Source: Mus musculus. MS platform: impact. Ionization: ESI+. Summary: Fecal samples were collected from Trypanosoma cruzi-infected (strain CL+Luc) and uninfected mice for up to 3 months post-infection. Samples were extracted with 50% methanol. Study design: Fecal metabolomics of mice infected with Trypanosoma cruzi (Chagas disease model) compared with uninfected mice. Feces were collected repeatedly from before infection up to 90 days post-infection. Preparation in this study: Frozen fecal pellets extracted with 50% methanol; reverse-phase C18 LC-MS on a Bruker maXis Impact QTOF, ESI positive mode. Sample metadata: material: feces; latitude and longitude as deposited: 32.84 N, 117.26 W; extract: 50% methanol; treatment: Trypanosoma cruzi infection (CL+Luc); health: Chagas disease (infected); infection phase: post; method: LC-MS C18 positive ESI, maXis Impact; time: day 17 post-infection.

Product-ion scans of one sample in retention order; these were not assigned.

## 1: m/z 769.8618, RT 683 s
- ABUNDANT: 769.861
- LOW ABUNDANCE: 99.086 117.096 438.290 446.287 447.294 467.312 504.332 621.417 721.499

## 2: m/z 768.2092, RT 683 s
- ABUNDANT: 117.096 157.128 175.138 438.288 447.297 504.328 679.463 721.163 737.505 753.497

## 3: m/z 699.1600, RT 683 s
- ABUNDANT: 117.096 389.254 438.290 447.294 467.312 496.332 505.337 563.379 621.421 679.459

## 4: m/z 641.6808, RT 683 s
- ABUNDANT: 641.681
- LOW ABUNDANCE: 117.097 395.251 403.254 417.267 446.292 467.313 490.325 496.327 562.373

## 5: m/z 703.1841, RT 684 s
- ABUNDANT: 389.254 409.270 438.292 447.296 467.312 496.333 505.338 563.379 621.420 679.463

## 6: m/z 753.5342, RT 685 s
- ABUNDANT: 175.137 409.271 482.321 511.339 679.462 706.152 706.488 706.826 709.472 750.513

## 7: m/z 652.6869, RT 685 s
- ABUNDANT: 652.688
- LESS ABUNDANT: 117.097 431.278 447.288 467.311 496.345 525.351 554.371 625.379
- LOW ABUNDANCE: 489.323

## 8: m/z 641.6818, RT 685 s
- ABUNDANT: 641.682
- LESS ABUNDANT: 409.270 467.312
- LOW ABUNDANCE: 117.095 438.290 447.289 482.820 525.355 526.346 621.411

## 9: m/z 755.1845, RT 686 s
- ABUNDANT: 755.186
- LESS ABUNDANT: 117.096 511.337 706.152 706.488
- LOW ABUNDANCE: 424.277 447.297 453.298 482.318 706.822

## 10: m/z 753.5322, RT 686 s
- ABUNDANT: 117.096 424.276 447.297 467.311 482.316 679.460 706.152 706.488 706.823 750.510

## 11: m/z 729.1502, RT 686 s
- ABUNDANT: 706.153 706.487 706.820 707.156
- LESS ABUNDANT: 707.489 707.823 725.497 725.834 726.167 726.499

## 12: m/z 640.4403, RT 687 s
- ABUNDANT: 409.270 431.280 438.290 467.308 489.321 496.337 496.837 525.352 563.379 637.926

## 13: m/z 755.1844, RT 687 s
- ABUNDANT: 755.185
- LESS ABUNDANT: 706.487
- LOW ABUNDANCE: 117.095 424.274 438.292 453.295 467.312 482.318 511.339 706.818

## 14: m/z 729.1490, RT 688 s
- ABUNDANT: 706.152 706.486 706.821 707.155 725.498 725.832 726.168
- LESS ABUNDANT: 707.492 726.503 726.835

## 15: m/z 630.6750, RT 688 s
- ABUNDANT: 630.673
- LESS ABUNDANT: 158.968
- LOW ABUNDANCE: 90.983 226.955 438.286 447.298 496.330 511.340 525.359 540.357

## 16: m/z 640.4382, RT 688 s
- ABUNDANT: 409.270 438.293 447.292 467.314 467.813 496.335 505.323 525.346 525.857 554.372

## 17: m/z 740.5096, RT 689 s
- ABUNDANT: 740.508
- LESS ABUNDANT: 117.096 402.262 431.282 438.292 679.461 720.825 721.162 721.494 737.504

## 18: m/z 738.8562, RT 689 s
- ABUNDANT: 117.095 505.336 518.344 621.419 720.826 721.163 735.502 735.837 736.171 736.503

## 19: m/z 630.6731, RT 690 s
- ABUNDANT: 630.673
- LESS ABUNDANT: 226.957
- LOW ABUNDANCE: 402.260 409.264 438.293 447.298 454.280 467.310 496.329 612.419

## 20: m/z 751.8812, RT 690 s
- ABUNDANT: 117.096 409.270 424.276 438.291 447.296 453.297 482.315 511.337 706.148 706.485

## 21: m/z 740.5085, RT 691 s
- ABUNDANT: 740.509
- LESS ABUNDANT: 117.096 409.270 431.281 438.291 447.295 460.304 467.313 489.324 737.499

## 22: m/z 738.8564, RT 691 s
- ABUNDANT: 117.096 409.272 431.282 447.293 460.304 467.312 489.322 679.459 735.498 735.834

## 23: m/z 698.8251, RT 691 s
- ABUNDANT: 117.096 175.138 389.252 438.290 447.293 467.310 505.334 563.377 621.417 679.461

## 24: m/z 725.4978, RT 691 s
- ABUNDANT: 706.153 706.487 706.820 725.499
- LESS ABUNDANT: 409.270 438.291 467.311 496.333 707.155 721.829

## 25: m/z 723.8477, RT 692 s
- ABUNDANT: 706.152 706.486 720.828 721.162 721.495 721.830
- LESS ABUNDANT: 409.270 447.295 706.819 722.167

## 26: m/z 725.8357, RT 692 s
- ABUNDANT: 706.151 706.489 725.836
- LESS ABUNDANT: 438.291 447.295 467.312 505.336 679.463 706.823 707.159

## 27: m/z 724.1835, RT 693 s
- ABUNDANT: 706.153 706.488 720.830 721.164 721.498 721.830
- LESS ABUNDANT: 438.291 467.310 679.463 706.822

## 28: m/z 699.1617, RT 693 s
- ABUNDANT: 117.096 175.138 389.255 409.272 438.290 447.297 467.312 505.339 563.379 621.421

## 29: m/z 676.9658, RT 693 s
- ABUNDANT: 117.095 157.128 175.138 439.287 467.309 468.304 563.367 674.456 675.456 676.964

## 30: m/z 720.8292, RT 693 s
- ABUNDANT: 117.096 389.254 409.271 438.289 447.295 467.313 496.334 525.354 717.740 720.829

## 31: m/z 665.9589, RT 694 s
- ABUNDANT: 175.138 226.955 409.269 467.314 496.338 525.353 663.441 663.693 663.946 665.957

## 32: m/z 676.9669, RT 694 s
- ABUNDANT: 117.096 133.090 175.137 389.251 409.269 496.332 525.357 583.398 674.712 675.457

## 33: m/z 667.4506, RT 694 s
- ABUNDANT: 667.448
- LESS ABUNDANT: 117.097 226.956 409.273 438.289 446.287 447.295 467.311 496.334 525.345

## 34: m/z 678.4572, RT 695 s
- ABUNDANT: 678.457
- LESS ABUNDANT: 117.097 133.092 395.251 417.264 424.273 447.290 467.307 533.348 554.375

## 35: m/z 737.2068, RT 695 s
- ABUNDANT: 117.096 389.255 431.284 438.291 447.297 460.302 467.311 489.323 496.330 518.345

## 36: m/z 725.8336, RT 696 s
- ABUNDANT: 725.833
- LESS ABUNDANT: 409.269 438.290 447.294 467.311 496.331 621.417 679.459 706.151 706.487

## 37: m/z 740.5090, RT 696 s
- ABUNDANT: 740.508
- LESS ABUNDANT: 467.311
- LOW ABUNDANCE: 409.269 431.282 433.281 438.289 447.293 460.303 489.323 737.501

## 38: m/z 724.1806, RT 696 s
- ABUNDANT: 389.253 409.269 438.289 447.294 467.311 496.332 505.335 679.461 721.161 721.495

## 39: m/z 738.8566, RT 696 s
- ABUNDANT: 117.096 175.138 409.269 431.284 447.295 460.307 467.311 489.323 518.346 723.484

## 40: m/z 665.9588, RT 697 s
- ABUNDANT: 117.095 226.956 409.270 438.289 467.308 496.837 525.354 533.346 663.444 665.958

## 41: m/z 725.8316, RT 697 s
- ABUNDANT: 725.831
- LESS ABUNDANT: 380.248 389.252 409.269 438.288 447.293 467.309 496.331 525.352 679.459

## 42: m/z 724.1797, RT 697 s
- ABUNDANT: 117.095 389.252 409.268 438.289 447.293 467.309 496.330 505.334 621.416 679.457

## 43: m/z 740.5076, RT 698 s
- ABUNDANT: 740.507
- LESS ABUNDANT: 489.323
- LOW ABUNDANCE: 431.279 438.289 447.292 460.302 467.310 496.329 518.345 737.500

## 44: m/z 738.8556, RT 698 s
- ABUNDANT: 117.096 175.136 402.261 431.282 438.289 447.292 460.302 467.311 489.323 496.330

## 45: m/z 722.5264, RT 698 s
- ABUNDANT: 380.249 389.252 409.268 438.290 447.293 467.310 496.332 505.334 525.353 679.458

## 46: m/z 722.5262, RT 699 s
- ABUNDANT: 389.253 409.268 438.288 447.292 467.309 496.330 505.334 525.350 621.417 679.458

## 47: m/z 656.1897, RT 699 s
- ABUNDANT: 656.189
- LESS ABUNDANT: 467.309
- LOW ABUNDANCE: 133.091 175.137 447.294 489.323 540.358 548.355 569.374 652.688

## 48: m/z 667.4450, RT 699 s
- ABUNDANT: 667.445
- LESS ABUNDANT: 117.096 226.954 409.268 438.285 447.290 467.308 467.813 496.330 583.393

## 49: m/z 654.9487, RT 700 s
- ABUNDANT: 117.096 395.243 417.263 419.259 431.278 511.331 533.345 652.433 652.682 652.938

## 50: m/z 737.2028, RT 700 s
- ABUNDANT: 117.096 402.260 409.267 431.279 438.289 447.293 460.303 467.309 489.322 518.344

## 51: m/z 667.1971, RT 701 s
- ABUNDANT: 667.199
- LESS ABUNDANT: 117.096 175.137 226.954 380.248 409.271 438.290 467.315 496.331 525.354

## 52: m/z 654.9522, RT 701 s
- ABUNDANT: 409.269 431.277 453.296 467.314 511.333 540.356 651.430 652.440 652.683 652.934

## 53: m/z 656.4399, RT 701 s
- ABUNDANT: 656.440
- LESS ABUNDANT: 117.097 482.320 525.356
- LOW ABUNDANCE: 381.239 389.249 467.313 468.301 533.348 555.375

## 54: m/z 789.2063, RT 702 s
- ABUNDANT: 789.206
- LOW ABUNDANCE: 117.096 409.272 438.291 446.286 496.326 504.322 533.345 740.174 740.507

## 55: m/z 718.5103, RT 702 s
- ABUNDANT: 117.097 389.255 409.270 438.293 447.297 467.314 496.335 505.339 563.382 621.423

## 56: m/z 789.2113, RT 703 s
- ABUNDANT: 789.212
- LOW ABUNDANCE: 117.097 389.254 417.270 446.290 475.310 496.333 504.331 562.377 740.514

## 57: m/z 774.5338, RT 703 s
- ABUNDANT: 774.536
- LESS ABUNDANT: 438.293 496.336 725.502 725.839 726.175
- LOW ABUNDANCE: 424.275 467.311 482.318 540.362

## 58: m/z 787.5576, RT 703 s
- ABUNDANT: 117.096 157.126 175.138 446.291 475.310 504.332 562.371 725.834 740.181 740.513

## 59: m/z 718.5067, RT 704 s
- ABUNDANT: 117.097 389.254 409.272 438.293 447.296 467.313 496.333 505.338 621.421 679.462

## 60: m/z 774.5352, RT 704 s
- ABUNDANT: 774.535
- LESS ABUNDANT: 453.297 725.504 725.834 726.169
- LOW ABUNDANCE: 117.096 419.264 438.294 482.319 511.336
